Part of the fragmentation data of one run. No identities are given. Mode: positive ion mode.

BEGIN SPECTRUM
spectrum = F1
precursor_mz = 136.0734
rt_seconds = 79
Peak m/z|rel. int.
117.9650|13
136.0728|100
END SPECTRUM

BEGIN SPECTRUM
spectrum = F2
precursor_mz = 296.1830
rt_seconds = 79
Peak m/z|rel. int.
131.0853|14
136.0728|19
137.0735|17
183.1006|100
184.1060|20
203.0241|17
221.0870|23
222.0979|16
233.1569|16
239.0012|12
253.0468|13
259.2010|21
260.0930|11
END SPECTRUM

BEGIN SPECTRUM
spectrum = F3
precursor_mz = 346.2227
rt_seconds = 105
Peak m/z|rel. int.
101.0293|15
102.0911|37
103.0914|14
105.0335|14
114.0908|18
143.1095|16
145.0497|13
201.0875|15
213.1145|14
227.0875|15
233.0755|28
289.1472|15
309.2126|14
346.2237|100
END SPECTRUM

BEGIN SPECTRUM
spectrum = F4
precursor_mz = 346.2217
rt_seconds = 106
Peak m/z|rel. int.
101.0231|11
102.0919|25
123.1156|20
151.0938|13
163.0722|10
184.1812|15
197.0944|13
233.0347|10
233.0842|11
249.1394|13
302.8786|10
303.0832|15
311.2678|12
346.2215|100
END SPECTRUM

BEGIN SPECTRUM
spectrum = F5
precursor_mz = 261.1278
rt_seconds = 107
Peak m/z|rel. int.
95.0493|24
97.0674|20
98.9502|23
127.0780|16
145.1079|23
152.1138|27
185.0931|21
209.1701|22
215.9670|18
227.1252|28
227.1593|20
243.1221|26
259.1297|34
261.1314|100
END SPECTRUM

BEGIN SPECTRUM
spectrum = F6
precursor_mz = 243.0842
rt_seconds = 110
Peak m/z|rel. int.
102.0919|100
105.0293|24
123.1165|29
137.0987|30
154.0974|33
168.0352|28
179.1671|35
181.0488|33
189.0945|34
193.1304|36
223.0865|32
225.0601|24
225.1436|26
226.0769|33
END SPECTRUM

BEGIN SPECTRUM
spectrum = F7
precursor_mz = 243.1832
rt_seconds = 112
Peak m/z|rel. int.
102.0922|70
103.0936|22
114.0931|14
119.0859|17
123.1198|16
129.0910|15
145.0483|12
162.0797|16
163.0649|18
193.0479|12
193.1199|14
202.1089|19
227.0818|18
243.1834|100
END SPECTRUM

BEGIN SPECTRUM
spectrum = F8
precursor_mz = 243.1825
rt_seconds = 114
Peak m/z|rel. int.
95.0902|50
102.0918|100
103.0963|46
123.1203|99
128.1108|97
149.0983|44
153.0809|38
183.0993|46
184.1653|44
193.1419|59
202.1059|84
221.0437|46
224.9859|38
225.1472|43
END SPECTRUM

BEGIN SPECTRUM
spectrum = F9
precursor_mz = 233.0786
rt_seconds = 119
Peak m/z|rel. int.
95.0437|22
151.1211|24
179.1170|13
199.0625|18
200.1091|18
217.1398|21
233.0796|100
END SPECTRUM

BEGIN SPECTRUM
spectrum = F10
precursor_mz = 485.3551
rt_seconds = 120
Peak m/z|rel. int.
102.0903|34
102.1172|21
181.0465|17
196.1287|15
202.0519|20
265.1144|19
281.1209|19
283.1470|29
296.1176|18
302.1958|58
378.7000|16
383.1154|16
483.3644|16
485.3563|100
END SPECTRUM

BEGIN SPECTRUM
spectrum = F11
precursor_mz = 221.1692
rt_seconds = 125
Peak m/z|rel. int.
81.0635|5
101.0214|6
102.0902|31
103.0931|7
121.1046|7
123.1172|22
124.1210|5
140.1449|12
165.1262|5
170.0502|6
184.1735|8
184.9635|6
185.0835|7
221.1702|100
END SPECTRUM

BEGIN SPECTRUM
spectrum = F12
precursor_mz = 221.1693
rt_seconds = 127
Peak m/z|rel. int.
101.0254|31
102.0902|64
123.1156|41
124.1189|17
137.0128|28
140.1425|20
141.1438|21
156.0296|28
179.0822|34
183.0212|17
201.0510|30
205.0892|22
218.0709|23
221.1690|100
END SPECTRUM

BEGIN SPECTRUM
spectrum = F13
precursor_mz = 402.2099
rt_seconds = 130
Peak m/z|rel. int.
102.0910|14
123.1146|17
146.0524|11
163.0748|9
184.1138|9
202.1084|30
228.1241|9
231.0571|9
241.1515|10
250.0364|11
289.1100|12
353.2691|9
358.0350|10
402.2111|100
END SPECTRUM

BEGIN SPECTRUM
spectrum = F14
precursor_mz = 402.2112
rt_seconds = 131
Peak m/z|rel. int.
99.0454|6
123.1194|10
124.1221|11
145.0500|11
160.0550|6
162.0769|7
202.1080|61
213.0563|6
217.0836|6
242.0986|6
269.0716|7
295.0181|7
383.2082|7
402.2110|100
END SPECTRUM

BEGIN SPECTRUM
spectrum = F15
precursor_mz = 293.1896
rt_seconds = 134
Peak m/z|rel. int.
145.0529|25
146.0788|26
147.0408|27
148.0471|30
179.0575|23
191.1211|23
193.1390|31
202.1094|45
203.1060|41
225.0513|26
233.1565|33
241.1298|24
249.1742|23
293.1917|100
END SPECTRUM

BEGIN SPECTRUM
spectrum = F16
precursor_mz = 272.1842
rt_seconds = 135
Peak m/z|rel. int.
86.0875|20
99.0770|22
113.0994|17
114.1289|22
133.0484|19
162.0665|22
174.1118|14
175.1144|18
193.0888|15
205.0744|14
241.9774|15
251.0256|14
251.0667|17
272.1872|100
END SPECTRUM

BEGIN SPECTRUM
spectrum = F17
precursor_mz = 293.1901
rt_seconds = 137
Peak m/z|rel. int.
102.0923|56
103.0955|6
123.1182|28
124.1212|12
145.0501|6
179.0421|5
184.0976|5
184.1694|7
193.1384|53
202.1079|100
203.1113|12
228.1236|5
284.1867|9
293.1920|75
END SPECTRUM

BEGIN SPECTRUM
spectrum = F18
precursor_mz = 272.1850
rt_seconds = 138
Peak m/z|rel. int.
84.0837|6
93.0718|5
95.0884|5
105.0725|7
123.1190|13
140.1308|6
141.0872|5
157.1137|7
167.0717|5
179.0584|7
181.0680|5
183.1157|6
223.0457|5
272.1862|100
END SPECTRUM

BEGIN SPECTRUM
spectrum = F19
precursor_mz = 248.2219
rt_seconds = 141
Peak m/z|rel. int.
100.0472|11
106.0846|64
107.0868|15
124.1237|13
134.1033|10
136.0777|11
189.0188|5
191.0640|6
193.0899|15
193.1286|11
211.1342|12
230.1385|11
233.0783|8
248.2256|100
END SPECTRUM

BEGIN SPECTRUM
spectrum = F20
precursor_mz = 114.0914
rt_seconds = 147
Peak m/z|rel. int.
97.0636|7
114.0922|100
END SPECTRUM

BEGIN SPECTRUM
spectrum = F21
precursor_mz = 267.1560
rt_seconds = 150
Peak m/z|rel. int.
123.1179|12
141.1128|12
144.0424|16
173.0991|11
177.0914|10
181.0862|10
187.0490|11
220.9176|11
224.1677|14
231.0084|12
245.1353|10
249.1135|34
250.1173|23
267.1551|100
END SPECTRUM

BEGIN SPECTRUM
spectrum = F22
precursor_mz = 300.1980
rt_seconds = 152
Peak m/z|rel. int.
95.0845|17
102.0919|63
115.0417|18
123.0983|16
123.1164|60
128.1041|18
137.0945|15
149.0619|17
184.1720|24
193.1362|43
202.1094|62
216.1238|42
283.1447|16
300.1990|100
END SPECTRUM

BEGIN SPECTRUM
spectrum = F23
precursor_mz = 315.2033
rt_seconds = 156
Peak m/z|rel. int.
99.0436|22
102.0911|34
124.1122|24
133.0649|17
137.0199|17
141.0905|19
149.0604|100
150.0637|42
182.1575|17
183.1048|27
187.1012|18
205.0779|18
296.0833|20
315.2054|23
END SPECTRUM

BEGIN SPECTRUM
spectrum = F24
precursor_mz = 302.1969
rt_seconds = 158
Peak m/z|rel. int.
81.0725|12
95.0848|12
99.0575|13
107.0619|13
123.0563|14
123.1175|44
125.0592|13
202.0984|19
202.1227|14
240.1324|16
241.1382|14
244.1703|13
269.1479|13
302.1994|100
END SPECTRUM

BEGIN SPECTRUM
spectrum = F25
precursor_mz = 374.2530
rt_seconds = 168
Peak m/z|rel. int.
102.0942|35
104.0540|15
115.0948|15
123.1201|15
145.0527|16
173.0797|24
173.1070|15
173.1306|17
179.0392|17
184.1731|22
232.0659|16
252.1029|16
274.0267|15
374.2518|100
END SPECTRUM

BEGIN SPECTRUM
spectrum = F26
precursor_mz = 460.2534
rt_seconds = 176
Peak m/z|rel. int.
102.0925|43
123.1170|21
145.0505|7
159.0655|7
184.1752|5
185.0968|5
193.1011|5
260.0937|5
267.0838|5
313.1837|5
323.0937|5
445.2024|5
454.1212|6
460.2574|100
END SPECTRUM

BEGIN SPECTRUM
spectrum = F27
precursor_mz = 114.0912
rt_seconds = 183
Peak m/z|rel. int.
113.8588|11
114.0917|100
114.2586|6
END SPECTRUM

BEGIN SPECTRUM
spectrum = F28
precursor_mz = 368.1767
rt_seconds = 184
Peak m/z|rel. int.
173.1360|10
182.0954|11
190.9532|10
191.1487|10
236.0990|10
236.1378|100
237.1080|10
237.1465|27
252.1190|10
309.1776|12
310.1273|10
351.2170|11
353.2016|13
368.1745|39
END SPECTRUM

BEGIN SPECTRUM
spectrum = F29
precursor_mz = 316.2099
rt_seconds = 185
Peak m/z|rel. int.
99.0434|21
106.0401|21
112.9937|23
115.0402|25
123.1152|32
149.0585|100
154.1223|29
166.0998|23
179.0714|24
183.0992|22
195.1062|23
297.1795|23
310.0782|30
316.2138|45
END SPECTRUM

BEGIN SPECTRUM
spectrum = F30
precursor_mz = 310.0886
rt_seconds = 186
Peak m/z|rel. int.
85.0304|68
95.0494|54
127.1299|56
147.0819|61
156.0643|85
183.0939|63
205.1063|58
208.1923|63
221.0867|70
239.0317|58
264.0938|56
293.2184|61
308.1418|100
308.1911|56
END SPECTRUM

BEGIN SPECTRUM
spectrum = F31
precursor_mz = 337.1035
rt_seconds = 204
Peak m/z|rel. int.
95.0494|18
99.0434|18
120.0809|18
121.0650|19
125.0568|24
225.1081|22
234.1885|22
263.1269|34
293.1603|19
305.2368|17
320.1566|18
321.1694|20
335.1832|28
337.1033|100
END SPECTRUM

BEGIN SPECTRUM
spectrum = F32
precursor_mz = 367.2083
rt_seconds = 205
Peak m/z|rel. int.
101.0615|15
102.0932|15
107.0537|17
129.0753|17
193.0813|17
233.0781|14
234.2013|15
277.1783|14
293.1352|21
349.1385|16
350.2062|20
365.1293|25
365.1949|33
367.2112|100
END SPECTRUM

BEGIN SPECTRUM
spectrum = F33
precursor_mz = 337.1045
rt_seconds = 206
Peak m/z|rel. int.
99.0437|19
101.0623|15
151.0356|16
176.0784|18
201.0513|18
218.0654|15
221.0664|18
224.1118|14
251.1340|14
257.1149|15
285.1019|18
302.1765|18
335.1831|35
337.1059|100
END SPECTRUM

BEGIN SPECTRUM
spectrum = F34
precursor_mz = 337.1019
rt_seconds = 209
Peak m/z|rel. int.
99.0436|24
111.0904|31
139.0649|22
145.0889|24
165.1185|23
181.0894|26
227.0578|24
236.1434|32
277.1748|30
317.1709|24
319.2633|23
321.0593|31
335.1811|36
337.1057|100
END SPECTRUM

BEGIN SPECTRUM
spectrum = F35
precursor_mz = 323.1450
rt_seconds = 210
Peak m/z|rel. int.
113.0490|21
153.0613|32
166.1360|28
186.0920|30
191.1049|26
206.0916|23
217.1281|31
255.2500|28
263.0465|23
271.0586|21
307.1958|28
309.2376|22
321.1608|25
323.1483|100
END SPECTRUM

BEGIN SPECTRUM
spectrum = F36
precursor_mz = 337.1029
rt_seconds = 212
Peak m/z|rel. int.
176.0702|13
198.0549|13
225.0785|14
232.1392|14
235.0917|13
248.0911|12
261.1538|12
268.1678|11
301.1799|15
309.1429|12
319.2002|11
335.1191|13
335.1750|12
337.1039|100
END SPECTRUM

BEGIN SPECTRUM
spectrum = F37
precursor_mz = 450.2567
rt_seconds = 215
Peak m/z|rel. int.
95.0883|75
162.0671|75
181.0894|77
217.0870|75
227.1299|79
229.0778|100
298.1499|77
301.2285|81
357.1393|83
381.2856|77
398.2457|75
434.2519|79
439.0917|94
450.2565|85
END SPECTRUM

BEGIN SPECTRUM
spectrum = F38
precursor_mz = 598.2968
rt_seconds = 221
Peak m/z|rel. int.
86.0877|22
127.0401|20
184.0741|100
185.0725|30
214.1188|17
272.1546|18
353.2281|19
355.1357|20
471.2189|18
481.2711|18
522.6952|22
595.3478|34
596.3539|29
598.2991|66
END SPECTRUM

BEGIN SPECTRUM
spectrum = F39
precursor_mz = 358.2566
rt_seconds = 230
Peak m/z|rel. int.
95.0853|11
99.0791|13
105.0335|14
125.0969|12
141.0917|12
144.0951|14
151.1481|23
163.0749|21
184.0760|13
257.1654|13
321.1730|13
331.1532|12
356.2513|13
358.2568|100
END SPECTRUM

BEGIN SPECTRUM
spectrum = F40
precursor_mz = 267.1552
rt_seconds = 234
Peak m/z|rel. int.
93.0697|20
145.1034|29
188.1513|15
205.0407|25
207.1391|21
209.1071|17
215.1633|17
233.1506|22
248.1381|24
249.1177|19
249.1555|16
251.1840|22
265.1596|23
267.1583|100
END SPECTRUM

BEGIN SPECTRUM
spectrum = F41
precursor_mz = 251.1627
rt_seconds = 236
Peak m/z|rel. int.
99.0456|17
105.0684|28
111.0800|16
117.0863|24
176.0730|17
177.0892|16
189.0896|17
191.0912|17
203.0581|15
217.0401|23
224.1445|13
233.1539|12
251.1602|100
END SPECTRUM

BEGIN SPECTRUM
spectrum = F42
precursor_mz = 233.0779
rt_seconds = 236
Peak m/z|rel. int.
111.0821|29
123.0364|13
161.0041|10
164.0761|23
173.0839|21
179.1090|18
193.9816|15
199.1103|24
201.1358|12
205.0951|22
216.1461|21
233.0760|100
END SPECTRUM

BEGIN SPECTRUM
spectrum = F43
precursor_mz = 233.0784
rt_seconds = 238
Peak m/z|rel. int.
151.0767|25
173.0835|15
216.1456|13
217.1041|17
227.0873|20
229.7812|26
233.0790|100
END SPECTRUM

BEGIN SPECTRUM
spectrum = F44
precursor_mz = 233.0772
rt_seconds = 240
Peak m/z|rel. int.
87.0792|15
127.0806|17
129.0571|23
140.1402|11
167.0990|28
191.1710|14
205.1322|19
214.1627|13
215.0321|21
215.1168|26
220.9182|4
233.0802|100
END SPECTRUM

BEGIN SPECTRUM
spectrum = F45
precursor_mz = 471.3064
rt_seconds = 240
Peak m/z|rel. int.
155.1115|8
175.0992|9
186.1056|8
209.1246|8
233.0809|11
261.1165|10
302.1983|10
309.1505|12
310.1418|9
355.2674|9
371.2150|46
428.2347|9
432.6722|8
471.3073|100
END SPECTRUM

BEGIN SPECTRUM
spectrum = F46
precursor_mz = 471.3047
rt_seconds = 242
Peak m/z|rel. int.
166.1721|10
181.1244|10
227.1601|10
239.1307|10
261.1130|28
262.1100|14
300.1686|10
314.3579|12
325.2251|10
327.2193|10
331.1909|14
371.2231|22
436.2799|10
471.3055|100
END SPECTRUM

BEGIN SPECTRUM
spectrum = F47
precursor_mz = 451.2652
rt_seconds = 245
Peak m/z|rel. int.
129.0704|22
187.1362|36
209.0781|33
227.1256|65
246.1435|21
267.1183|21
291.1722|28
321.1264|23
335.1781|22
393.2240|21
407.1766|22
431.2585|26
449.2508|48
451.2682|100
END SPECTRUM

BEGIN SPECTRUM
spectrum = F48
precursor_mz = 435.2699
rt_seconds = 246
Peak m/z|rel. int.
161.0970|14
177.0939|14
193.1249|18
211.0492|14
231.1220|43
259.0880|14
259.1296|15
302.1823|14
338.2242|15
401.2108|26
418.2695|15
433.2250|25
433.2595|17
435.2693|100
END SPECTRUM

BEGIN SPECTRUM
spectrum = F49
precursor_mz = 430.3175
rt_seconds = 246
Peak m/z|rel. int.
85.0284|17
123.0810|16
137.0614|20
143.1104|25
176.1173|17
191.1814|20
207.1014|18
287.1455|17
397.2555|18
410.2521|16
413.1858|17
413.2511|29
414.1944|17
430.3149|100
END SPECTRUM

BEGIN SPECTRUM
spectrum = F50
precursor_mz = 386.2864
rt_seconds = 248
Peak m/z|rel. int.
85.0293|11
107.0865|5
163.1538|5
166.1744|6
167.1178|6
189.1650|8
227.1307|5
308.1176|5
310.1204|5
361.1695|5
367.2580|5
369.2588|5
384.2931|5
386.2912|100
END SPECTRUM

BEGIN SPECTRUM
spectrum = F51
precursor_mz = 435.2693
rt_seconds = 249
Peak m/z|rel. int.
122.0993|16
177.1314|14
183.8870|16
241.1022|15
243.0884|18
309.2128|18
314.1243|14
321.1232|14
335.1846|14
374.1906|15
401.2098|19
417.2325|14
433.2221|17
435.2735|100
END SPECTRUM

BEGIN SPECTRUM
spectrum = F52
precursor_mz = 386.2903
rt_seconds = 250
Peak m/z|rel. int.
91.0596|21
96.0187|17
137.0617|18
161.0999|18
167.0663|20
179.1061|19
234.0759|25
307.1884|18
324.2174|18
353.2317|30
369.1982|21
369.2605|20
380.2203|21
386.2906|100
END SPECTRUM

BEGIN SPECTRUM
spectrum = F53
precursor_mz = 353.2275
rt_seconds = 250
Peak m/z|rel. int.
101.0633|13
125.0858|16
162.1353|14
213.1552|12
219.1426|14
235.1343|13
239.1332|12
261.1183|12
318.2318|12
319.1419|14
321.2444|12
335.2683|13
351.1721|13
353.2293|100
END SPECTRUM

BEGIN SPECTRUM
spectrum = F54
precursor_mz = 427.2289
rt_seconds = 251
Peak m/z|rel. int.
83.0515|7
111.0842|7
131.0853|7
190.1097|7
195.1038|7
215.1607|7
281.0743|7
333.1355|8
355.1700|8
373.1825|7
393.2686|8
425.2142|9
425.2520|17
427.2332|100
END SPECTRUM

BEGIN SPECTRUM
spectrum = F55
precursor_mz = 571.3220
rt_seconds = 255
Peak m/z|rel. int.
109.0284|21
123.0806|21
143.0930|22
165.0571|22
202.1070|33
203.1148|23
311.0120|20
318.1753|20
323.1392|33
325.2153|21
371.2167|54
519.3271|20
568.4522|24
571.3224|100
END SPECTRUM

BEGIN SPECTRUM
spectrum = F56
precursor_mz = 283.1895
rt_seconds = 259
Peak m/z|rel. int.
165.1259|20
166.0741|21
177.0785|17
178.0840|18
179.0021|19
182.1250|20
189.0892|15
200.0749|16
205.1375|16
214.0866|21
219.1405|100
220.1389|15
225.1619|18
228.0398|16
END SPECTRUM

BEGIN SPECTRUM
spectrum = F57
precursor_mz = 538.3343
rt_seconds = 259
Peak m/z|rel. int.
123.1180|27
253.1604|23
266.1429|20
278.1167|21
281.1448|20
338.2323|81
339.2314|24
341.0984|25
363.2108|21
368.2354|22
372.6894|20
517.3066|20
535.3237|50
538.3370|100
END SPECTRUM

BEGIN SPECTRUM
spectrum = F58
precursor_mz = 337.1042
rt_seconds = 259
Peak m/z|rel. int.
125.0947|20
181.1185|21
231.1206|20
247.0975|19
258.1627|19
271.1926|18
275.1654|19
277.2340|26
279.0274|18
283.2011|18
317.1739|19
320.1708|18
335.3046|21
337.1054|100
END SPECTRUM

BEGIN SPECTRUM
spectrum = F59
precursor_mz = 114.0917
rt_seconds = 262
Peak m/z|rel. int.
113.9224|13
113.9628|12
114.0266|12
114.0606|14
114.0902|100
114.1372|6
END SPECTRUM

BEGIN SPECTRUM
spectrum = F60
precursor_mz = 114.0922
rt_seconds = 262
Peak m/z|rel. int.
114.0907|100
114.1163|14
END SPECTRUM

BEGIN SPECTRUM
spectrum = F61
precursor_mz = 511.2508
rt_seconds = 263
Peak m/z|rel. int.
139.0717|20
171.0850|23
195.1423|25
211.1320|19
267.1575|19
270.1736|23
281.1471|19
397.1409|22
459.2991|19
474.2625|19
496.3325|21
509.2131|22
509.2854|27
511.2507|100
END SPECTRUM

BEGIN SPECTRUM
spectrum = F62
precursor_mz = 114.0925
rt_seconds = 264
Peak m/z|rel. int.
97.0637|10
114.0926|100
END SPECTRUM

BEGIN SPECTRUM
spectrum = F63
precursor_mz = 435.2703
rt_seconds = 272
Peak m/z|rel. int.
105.0783|14
131.0530|12
157.1082|12
201.1664|12
229.1446|11
263.1589|12
289.1807|12
290.1603|12
330.1352|12
349.1633|10
350.2172|12
417.2479|14
433.2449|47
435.2725|100
END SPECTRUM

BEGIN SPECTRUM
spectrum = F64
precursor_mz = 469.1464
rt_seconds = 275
Peak m/z|rel. int.
97.0677|12
165.0904|12
189.0896|11
227.1479|10
292.9937|13
294.1948|11
343.1839|12
345.2086|12
362.1015|11
381.1766|10
466.3126|11
467.2290|11
467.2616|11
469.1477|100
END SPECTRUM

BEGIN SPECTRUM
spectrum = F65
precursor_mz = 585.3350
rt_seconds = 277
Peak m/z|rel. int.
123.1156|21
123.1378|17
216.1238|100
324.2233|18
342.2580|14
371.2219|19
382.1914|12
428.2092|15
509.0037|14
540.8662|12
569.3539|15
583.2953|15
583.4342|13
585.3386|94
END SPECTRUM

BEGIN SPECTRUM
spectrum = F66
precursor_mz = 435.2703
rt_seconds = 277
Peak m/z|rel. int.
113.0612|100
114.0643|13
223.1107|18
227.1002|17
359.1511|15
390.9778|16
392.7361|16
399.2385|23
415.2494|19
417.2580|14
423.0366|15
426.2005|15
433.2404|15
435.2702|85
END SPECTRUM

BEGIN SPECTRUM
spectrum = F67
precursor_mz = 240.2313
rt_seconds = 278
Peak m/z|rel. int.
95.0864|9
131.0854|10
163.0755|10
164.0756|10
165.1340|7
178.0951|6
183.1666|5
202.8880|5
203.1746|5
206.1032|12
221.1641|8
222.1573|7
240.2323|100
END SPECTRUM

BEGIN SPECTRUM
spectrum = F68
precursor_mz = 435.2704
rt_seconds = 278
Peak m/z|rel. int.
93.0526|13
113.0613|70
153.0860|12
165.1007|16
229.1443|14
245.1380|19
348.2161|13
351.1842|16
381.2702|14
399.2448|17
419.2206|16
433.2212|21
433.2578|23
435.2713|100
END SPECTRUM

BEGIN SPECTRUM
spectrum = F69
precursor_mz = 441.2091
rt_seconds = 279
Peak m/z|rel. int.
96.0950|11
109.1034|10
111.1157|10
151.0747|12
159.1170|10
165.0529|11
229.0428|11
233.1662|12
237.1515|12
289.1038|11
423.2342|13
424.1524|11
439.2303|31
441.2101|100
END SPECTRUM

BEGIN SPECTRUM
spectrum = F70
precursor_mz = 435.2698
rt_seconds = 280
Peak m/z|rel. int.
113.0591|18
155.1056|15
167.0691|16
185.1234|15
209.1217|19
227.1284|27
246.1253|15
253.1481|21
259.1240|19
275.1593|15
399.2415|23
433.2117|16
433.2551|21
435.2691|100
END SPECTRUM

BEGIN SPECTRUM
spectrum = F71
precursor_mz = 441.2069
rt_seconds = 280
Peak m/z|rel. int.
127.0739|15
142.0966|21
161.0975|17
183.1048|15
219.0632|20
220.0990|15
261.1732|16
263.1111|17
303.0851|15
399.1721|20
405.2628|24
427.2420|17
439.2294|100
441.2130|40
END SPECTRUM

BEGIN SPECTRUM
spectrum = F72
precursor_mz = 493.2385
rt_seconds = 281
Peak m/z|rel. int.
109.1011|25
125.0948|25
127.0760|23
171.1035|28
193.1170|24
209.0813|32
219.0542|26
225.0934|27
225.1472|26
249.1071|32
439.2792|27
490.1675|28
491.2996|32
493.2370|100
END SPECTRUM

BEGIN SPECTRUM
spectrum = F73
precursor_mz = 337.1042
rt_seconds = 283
Peak m/z|rel. int.
85.0653|27
103.0632|21
161.1404|19
224.1353|16
231.1056|23
248.0910|17
256.1797|16
273.0687|15
276.1642|25
289.1320|20
302.1172|23
302.1898|21
335.2170|30
337.1031|100
END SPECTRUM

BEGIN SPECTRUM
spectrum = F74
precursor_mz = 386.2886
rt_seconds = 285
Peak m/z|rel. int.
93.0716|6
101.0605|6
165.1636|11
193.0118|8
195.0785|6
203.1443|7
214.0925|7
223.0751|6
289.1405|8
291.1079|7
335.8046|8
369.1652|7
384.2166|7
386.2883|100
END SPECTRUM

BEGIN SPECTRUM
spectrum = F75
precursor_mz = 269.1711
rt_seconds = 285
Peak m/z|rel. int.
99.0454|17
107.0844|13
111.0840|13
136.0099|16
141.0799|13
181.0730|12
204.0523|12
223.1018|14
223.1334|21
233.0897|12
247.0288|13
247.0851|18
253.1732|13
269.1715|100
END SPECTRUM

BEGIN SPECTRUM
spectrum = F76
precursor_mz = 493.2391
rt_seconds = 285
Peak m/z|rel. int.
109.0657|11
138.1152|11
154.0556|10
181.0865|10
188.1294|10
249.1523|11
283.1577|10
336.2390|11
349.1563|12
358.1368|10
360.1030|11
421.2283|10
491.2569|10
493.2419|100
END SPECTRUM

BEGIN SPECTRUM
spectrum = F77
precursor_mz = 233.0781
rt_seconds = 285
Peak m/z|rel. int.
111.0441|14
149.0131|23
157.9683|15
170.1747|4
179.0022|18
187.1528|14
193.0837|14
193.1142|16
211.1075|24
215.1632|9
233.0802|100
END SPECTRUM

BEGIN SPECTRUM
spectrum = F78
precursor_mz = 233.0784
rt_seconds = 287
Peak m/z|rel. int.
133.0828|18
137.0590|12
200.0885|22
233.0766|100
END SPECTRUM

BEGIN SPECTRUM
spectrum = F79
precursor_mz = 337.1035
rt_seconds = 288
Peak m/z|rel. int.
113.0974|22
149.1029|25
157.0983|21
176.0805|32
185.1013|19
216.0461|21
294.1259|21
311.0817|21
318.1107|22
319.2021|24
319.2733|20
335.1839|23
335.2258|21
337.1068|100
END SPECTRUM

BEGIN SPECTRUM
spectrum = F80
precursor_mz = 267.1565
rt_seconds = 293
Peak m/z|rel. int.
99.0793|20
111.0883|25
119.0924|28
141.0800|28
149.1300|25
163.1133|18
187.1149|20
189.1224|26
226.1016|32
229.0759|31
249.1809|22
250.1595|20
251.1811|21
267.1548|100
END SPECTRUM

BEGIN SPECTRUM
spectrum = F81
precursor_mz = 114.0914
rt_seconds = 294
Peak m/z|rel. int.
113.0602|13
114.0917|100
114.1187|12
114.3081|6
114.3635|4
END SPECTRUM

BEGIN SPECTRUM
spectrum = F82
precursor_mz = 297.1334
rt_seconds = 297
Peak m/z|rel. int.
81.0338|11
129.0635|10
133.0370|11
133.0641|100
134.0687|24
179.1431|25
189.1055|11
226.0800|12
227.0062|10
231.0598|11
263.0781|10
279.1202|14
279.1935|10
297.1336|32
END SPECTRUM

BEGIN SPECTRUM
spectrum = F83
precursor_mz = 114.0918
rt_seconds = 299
Peak m/z|rel. int.
96.0813|14
114.0921|100
END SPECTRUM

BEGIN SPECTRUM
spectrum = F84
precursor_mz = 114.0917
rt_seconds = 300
Peak m/z|rel. int.
113.9675|22
114.0913|100
END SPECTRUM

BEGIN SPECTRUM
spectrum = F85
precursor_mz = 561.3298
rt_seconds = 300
Peak m/z|rel. int.
129.0930|78
145.1008|100
168.1129|89
193.1306|78
210.1651|78
213.1086|73
227.1266|78
259.1075|80
351.2058|100
370.2406|87
393.1861|73
463.1906|71
559.3220|89
561.3375|89
END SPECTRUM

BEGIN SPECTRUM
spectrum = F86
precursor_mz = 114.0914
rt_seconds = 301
Peak m/z|rel. int.
86.1004|11
114.0917|100
END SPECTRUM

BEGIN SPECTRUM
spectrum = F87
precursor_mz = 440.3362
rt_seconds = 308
Peak m/z|rel. int.
93.0638|19
99.0756|19
152.1531|21
197.1168|19
223.0718|20
227.1353|19
233.0864|20
243.2059|22
245.0636|22
255.1603|25
325.1464|19
327.0956|19
430.2346|22
440.3331|100
END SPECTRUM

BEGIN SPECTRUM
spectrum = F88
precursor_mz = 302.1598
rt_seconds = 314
Peak m/z|rel. int.
86.0583|100
113.0596|76
115.0396|76
117.0735|94
167.1027|91
190.1098|85
203.0696|67
245.0706|70
257.0606|42
284.2972|76
286.2429|30
287.1432|36
END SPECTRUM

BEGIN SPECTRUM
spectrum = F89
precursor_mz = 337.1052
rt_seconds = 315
Peak m/z|rel. int.
95.0824|25
101.0273|23
111.0819|31
151.0695|23
173.1308|17
195.0757|17
205.1262|17
225.0963|26
278.1601|17
307.6669|20
321.2731|23
335.1371|18
335.2170|69
337.1040|100
END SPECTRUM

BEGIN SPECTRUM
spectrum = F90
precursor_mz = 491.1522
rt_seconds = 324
Peak m/z|rel. int.
105.0338|14
149.0591|24
160.9903|6
215.0242|4
267.0562|5
334.0974|100
335.1012|7
371.0771|11
389.0891|4
475.1051|17
END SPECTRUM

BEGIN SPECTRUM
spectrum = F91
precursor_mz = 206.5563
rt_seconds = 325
Peak m/z|rel. int.
77.0602|20
105.0359|100
106.0361|22
106.1305|9
160.9939|23
163.1134|18
189.0678|27
191.0968|14
195.0260|20
195.0461|28
196.0508|24
197.0114|29
203.0185|12
204.0584|16
END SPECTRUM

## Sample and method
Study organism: Homo sapiens
Instrument: maXis
Time: Week 11
Method: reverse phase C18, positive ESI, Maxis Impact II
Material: shirt swab
Data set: Lululemon clothes study
